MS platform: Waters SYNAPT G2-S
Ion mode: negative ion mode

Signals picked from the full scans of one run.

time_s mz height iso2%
83 175.061 3.2e2 -
83 343.915 2.8e2 -
84 252.055 3.5e3 -
84 230.013 2.0e3 -
84 155.034 1.3e3 -
84 269.126 1.0e3 -
84 518.116 8.5e2 -
84 200.002 6.6e2 -
84 331.067 5.0e2 -
84 525.055 4.7e2 -
84 340.905 4.1e2 -
84 206.048 3.9e2 -
85 358.078 3.4e3 -
85 144.066 3.3e3 -
85 143.034 2.9e3 -
85 281.089 1.6e3 -
85 193.035 1.3e3 -
85 439.019 6.3e2 -
85 277.056 6.0e2 -
85 202.018 5.9e2 -
85 454.990 3.0e2 -
86 326.052 3.8e3 -
86 278.070 1.5e3 -
86 301.104 1.5e3 -
86 192.981 8.1e2 -
86 254.991 7.8e2 -
86 130.087 6.2e2 -
86 311.134 5.8e2 -
87 424.038 4.5e3 -
87 493.084 3.6e3 -
87 481.107 1.5e3 -
87 334.114 1.2e3 -
87 343.103 1.2e3 -
87 238.075 9.9e2 -
87 532.038 9.2e2 -
87 338.052 8.6e2 -
87 267.065 7.5e2 -
87 317.051 3.9e2 -
87 249.061 3.3e2 -
87 230.067 3.2e2 -
87 283.093 2.7e2 -
87 716.224 2.4e2 -
87 266.031 2.3e2 -
88 344.098 3.4e3 -
88 417.011 2.7e3 -
88 218.997 2.4e3 -
88 170.046 2.3e3 -
88 205.071 1.9e3 -
88 290.088 1.9e3 -
88 432.986 1.9e3 -
88 246.007 1.8e3 -
88 340.067 1.6e3 -
88 411.107 1.4e3 -
88 327.130 1.3e3 -
88 241.083 1.3e3 -
88 250.038 1.2e3 -
88 126.055 1.2e3 -
88 210.038 1.1e3 -
88 226.012 9.6e2 -
88 188.056 9.5e2 -
88 345.142 8.7e2 -
88 259.093 7.6e2 -
88 179.056 7.3e2 -
88 344.040 5.4e2 -
88 417.104 5.4e2 -
88 233.012 5.3e2 -
88 292.139 3.4e2 -
88 200.953 2.6e2 -
88 330.129 2.4e2 -
90 116.035 2.3e3 -
90 409.125 2.2e3 -
90 383.118 1.4e3 -
90 387.094 1.3e3 -
90 398.145 1.3e3 -
90 172.097 1.0e3 -
90 300.074 6.3e2 -
90 202.108 3.2e2 -
91 245.060 3.3e3 -
91 519.099 2.7e3 -
91 277.997 2.6e3 -
91 313.057 2.1e3 -
91 485.091 2.0e3 -
91 157.077 2.0e3 -
91 241.046 1.4e3 -
91 299.077 1.4e3 -
91 561.077 9.8e2 -
91 302.087 7.4e2 -
91 201.087 6.3e2 -
91 353.109 4.8e2 -
91 341.087 4.3e2 -
91 198.041 4.3e2 -
91 287.074 4.2e2 -
91 351.058 2.7e2 -
92 305.045 3.9e3 -
92 330.077 2.8e3 -
92 219.076 2.1e3 -
92 248.023 9.4e2 -
92 183.023 8.9e2 -
92 153.019 6.7e2 -
92 541.082 5.4e2 -
